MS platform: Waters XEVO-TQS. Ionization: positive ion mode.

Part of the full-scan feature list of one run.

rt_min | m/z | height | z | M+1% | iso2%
4.49 | 268.193 | 7.8e7 | - | - | -
4.49 | 267.553 | 7.4e7 | - | - | -
4.49 | 267.489 | 7.3e7 | - | - | -
4.49 | 267.425 | 6.0e7 | - | - | -
4.49 | 268.257 | 5.9e7 | - | - | -
4.49 | 268.321 | 4.5e7 | - | - | -
4.49 | 268.449 | 2.2e7 | - | - | -
4.49 | 267.361 | 1.7e7 | - | - | -
4.49 | 268.513 | 1.5e7 | - | - | -
4.49 | 268.962 | 1.2e7 | - | - | -
4.49 | 269.090 | 1.2e7 | - | - | -
4.49 | 268.641 | 1.1e7 | - | - | -
4.49 | 268.770 | 1.1e7 | - | - | -
4.49 | 269.154 | 1.1e7 | - | - | -
4.49 | 269.218 | 1.1e7 | - | - | -
4.49 | 269.026 | 1.1e7 | - | - | -
4.49 | 135.447 | 1.0e7 | - | - | -
4.49 | 268.578 | 1.0e7 | - | - | -
4.49 | 269.282 | 9.7e6 | - | - | -
4.68 | 135.959 | 2.7e7 | - | - | -
4.68 | 136.023 | 2.6e7 | - | - | -
4.68 | 135.895 | 2.6e7 | - | - | -
4.68 | 135.639 | 2.6e7 | - | - | -
4.68 | 135.831 | 2.5e7 | - | - | -
4.68 | 136.087 | 2.4e7 | - | - | -
4.68 | 136.151 | 2.3e7 | - | - | -
4.68 | 135.703 | 2.3e7 | - | - | -
4.68 | 136.215 | 2.2e7 | - | - | -
4.68 | 135.575 | 2.0e7 | - | - | -
4.68 | 135.511 | 1.9e7 | - | - | -
4.68 | 136.279 | 1.5e7 | - | - | -
4.68 | 135.447 | 1.4e7 | - | - | -
4.68 | 136.343 | 1.0e7 | - | - | -
4.70 | 135.767 | 2.6e7 | - | - | -
4.86 | 142.871 | 7.8e6 | - | - | -
5.05 | 143.063 | 7.3e6 | - | - | -
5.11 | 260.769 | 9.1e6 | - | - | -
5.11 | 260.577 | 7.9e6 | - | - | -
5.13 | 238.751 | 1.2e7 | - | - | -
5.13 | 238.879 | 1.1e7 | - | - | -
5.13 | 239.135 | 1.1e7 | - | - | -
5.13 | 238.687 | 1.0e7 | - | - | -
5.13 | 261.089 | 9.6e6 | - | - | -
5.13 | 260.833 | 9.4e6 | - | - | -
5.13 | 260.641 | 8.6e6 | - | - | -
5.13 | 261.025 | 8.5e6 | - | - | -
5.13 | 260.961 | 8.2e6 | - | - | -
5.13 | 260.705 | 7.8e6 | - | - | -
5.13 | 261.281 | 7.7e6 | - | - | -
5.13 | 238.495 | 7.2e6 | - | - | -
5.15 | 238.943 | 1.2e7 | - | - | -
5.15 | 238.815 | 1.2e7 | - | - | -
5.15 | 238.623 | 1.0e7 | - | - | -
5.15 | 239.263 | 9.4e6 | - | - | -
5.15 | 239.199 | 9.4e6 | - | - | -
5.15 | 261.153 | 7.6e6 | - | - | -
5.16 | 239.007 | 1.2e7 | - | - | -
5.18 | 239.071 | 1.2e7 | - | - | -
5.18 | 260.897 | 8.1e6 | - | - | -
5.21 | 238.559 | 9.7e6 | - | - | -
5.23 | 239.327 | 8.9e6 | - | - | -
5.35 | 111.317 | 8.6e6 | - | - | -
5.38 | 183.835 | 1.1e7 | - | - | -
5.40 | 184.027 | 1.2e7 | - | - | -
5.40 | 184.219 | 1.1e7 | - | - | -
5.41 | 183.579 | 8.5e6 | - | - | -
5.43 | 183.707 | 1.1e7 | - | - | -
5.45 | 184.155 | 1.3e7 | - | - | -
5.45 | 183.963 | 1.2e7 | - | - | -
5.45 | 183.643 | 1.0e7 | - | - | -
5.46 | 111.061 | 1.4e7 | - | - | -
5.46 | 110.677 | 1.4e7 | - | - | -
5.46 | 184.091 | 1.2e7 | - | - | -
5.46 | 111.189 | 1.2e7 | - | - | -
5.46 | 111.253 | 1.2e7 | - | - | -
5.46 | 110.613 | 1.2e7 | - | - | -
5.46 | 184.283 | 9.2e6 | - | - | -
5.46 | 200.156 | 8.2e6 | - | - | -
5.46 | 183.515 | 8.1e6 | - | - | -
5.46 | 184.347 | 7.8e6 | - | - | -
5.48 | 110.933 | 1.4e7 | - | - | -
5.48 | 111.125 | 1.3e7 | - | - | -
5.48 | 183.771 | 1.1e7 | - | - | -
5.50 | 110.805 | 1.2e7 | - | - | -
5.50 | 110.549 | 8.2e6 | - | - | -
5.50 | 199.900 | 8.0e6 | - | - | -
5.53 | 110.869 | 1.3e7 | - | - | -
5.53 | 110.741 | 1.2e7 | - | - | -
5.56 | 282.979 | 1.9e7 | - | - | -
5.56 | 282.723 | 1.7e7 | - | - | -
5.56 | 282.595 | 1.3e7 | - | - | -
5.56 | 282.531 | 1.1e7 | - | - | -
5.56 | 304.996 | 1.0e7 | - | - | -
5.56 | 300.004 | 9.9e6 | - | - | -
5.56 | 283.363 | 9.4e6 | - | - | -
5.56 | 304.932 | 8.6e6 | - | - | -
5.58 | 283.107 | 1.9e7 | - | - | -
5.58 | 283.043 | 1.6e7 | - | - | -
5.58 | 282.915 | 1.5e7 | - | - | -
5.58 | 282.851 | 1.5e7 | - | - | -
5.58 | 282.787 | 1.5e7 | - | - | -
5.58 | 282.659 | 1.4e7 | - | - | -
5.58 | 283.235 | 1.2e7 | - | - | -
5.58 | 300.196 | 1.2e7 | - | - | -
5.58 | 300.132 | 1.2e7 | - | - | -
5.58 | 304.740 | 1.2e7 | - | - | -
5.58 | 300.068 | 1.1e7 | - | - | -
5.58 | 283.299 | 1.1e7 | - | - | -
5.58 | 299.940 | 1.1e7 | - | - | -
5.58 | 304.868 | 1.1e7 | - | - | -
5.58 | 304.804 | 1.1e7 | - | - | -
5.58 | 299.748 | 1.0e7 | - | - | -
5.58 | 305.124 | 1.0e7 | - | - | -
5.58 | 300.260 | 1.0e7 | - | - | -
5.58 | 305.060 | 9.7e6 | - | - | -
5.58 | 304.676 | 8.9e6 | - | - | -
5.58 | 305.188 | 8.1e6 | - | - | -
5.58 | 299.620 | 7.9e6 | - | - | -
5.58 | 282.467 | 7.8e6 | - | - | -
5.60 | 283.171 | 1.6e7 | - | - | -
5.60 | 299.812 | 9.8e6 | - | - | -
5.60 | 299.684 | 9.7e6 | - | - | -
5.60 | 299.556 | 7.8e6 | - | - | -
5.60 | 300.324 | 7.3e6 | - | - | -
5.61 | 110.997 | 1.4e7 | - | - | -
5.61 | 299.876 | 1.2e7 | - | - | -
5.61 | 199.772 | 7.5e6 | - | - | -
5.68 | 183.899 | 1.1e7 | - | - | -
5.85 | 188.059 | 7.9e6 | - | - | -
5.90 | 326.630 | 1.0e7 | - | - | -
5.90 | 349.032 | 9.1e6 | - | - | -
5.90 | 187.931 | 7.5e6 | - | - | -
5.92 | 343.911 | 3.0e7 | - | - | -
5.92 | 344.040 | 2.8e7 | - | - | -
5.92 | 344.168 | 2.8e7 | - | - | -
5.92 | 343.976 | 2.7e7 | - | - | -
5.92 | 343.848 | 2.4e7 | - | - | -
5.92 | 343.784 | 2.4e7 | - | - | -
5.92 | 344.104 | 2.4e7 | - | - | -
5.92 | 344.232 | 2.3e7 | - | - | -
5.92 | 344.360 | 2.3e7 | - | - | -
5.92 | 344.296 | 2.2e7 | - | - | -
5.92 | 343.719 | 2.1e7 | - | - | -
5.92 | 343.591 | 2.1e7 | - | - | -
5.92 | 343.656 | 2.1e7 | - | - | -
5.92 | 343.528 | 1.3e7 | - | - | -
5.92 | 326.822 | 1.3e7 | - | - | -
5.92 | 327.078 | 1.3e7 | - | - | -
5.92 | 326.886 | 1.1e7 | - | - | -
5.92 | 344.424 | 1.1e7 | - | - | -
5.92 | 327.142 | 1.1e7 | - | - | -
5.92 | 327.270 | 1.1e7 | - | - | -
5.92 | 327.014 | 1.1e7 | - | - | -
5.92 | 326.694 | 1.1e7 | - | - | -
5.92 | 326.950 | 1.1e7 | - | - | -
5.92 | 327.206 | 1.1e7 | - | - | -
5.92 | 327.334 | 9.6e6 | - | - | -
5.92 | 349.160 | 9.1e6 | - | - | -
5.92 | 344.488 | 8.9e6 | - | - | -
5.92 | 326.566 | 8.4e6 | - | - | -
5.92 | 344.552 | 8.1e6 | - | - | -
5.92 | 348.712 | 7.9e6 | - | - | -
5.92 | 348.776 | 7.9e6 | - | - | -
5.92 | 348.968 | 7.8e6 | - | - | -
5.92 | 348.840 | 7.5e6 | - | - | -
5.92 | 343.464 | 7.3e6 | - | - | -
5.92 | 326.502 | 7.3e6 | - | - | -
5.92 | 348.648 | 7.2e6 | - | - | -
5.93 | 326.758 | 1.1e7 | - | - | -
5.97 | 188.123 | 8.4e6 | - | - | -
6.10 | 166.041 | 7.8e6 | - | - | -
6.10 | 165.977 | 7.2e6 | - | - | -
6.20 | 388.011 | 3.3e7 | - | - | -
6.20 | 388.075 | 3.1e7 | - | - | -
6.20 | 387.819 | 3.1e7 | - | - | -
6.20 | 387.691 | 2.7e7 | - | - | -
6.20 | 388.395 | 1.7e7 | - | - | -
6.20 | 388.523 | 1.0e7 | - | - | -
6.20 | 388.907 | 7.5e6 | - | - | -
6.20 | 370.858 | 7.2e6 | - | - | -
6.22 | 388.139 | 3.7e7 | - | - | -
6.22 | 387.947 | 3.3e7 | - | - | -
6.22 | 387.883 | 3.2e7 | - | - | -
6.22 | 387.755 | 3.1e7 | - | - | -
6.22 | 388.203 | 3.1e7 | - | - | -
6.22 | 388.267 | 2.7e7 | - | - | -
6.22 | 387.627 | 2.7e7 | - | - | -
6.22 | 387.563 | 2.5e7 | - | - | -
6.22 | 388.331 | 2.5e7 | - | - | -
6.22 | 388.459 | 2.0e7 | - | - | -
6.22 | 387.499 | 1.8e7 | - | - | -
6.22 | 388.587 | 1.1e7 | - | - | -
6.22 | 392.811 | 9.2e6 | - | - | -
6.22 | 371.114 | 8.7e6 | - | - | -
6.22 | 388.651 | 8.4e6 | - | - | -
6.22 | 388.715 | 7.9e6 | - | - | -
6.22 | 392.875 | 7.3e6 | - | - | -
6.22 | 389.227 | 7.2e6 | - | - | -
6.25 | 178.202 | 9.1e6 | - | - | -
6.28 | 177.946 | 8.8e6 | - | - | -
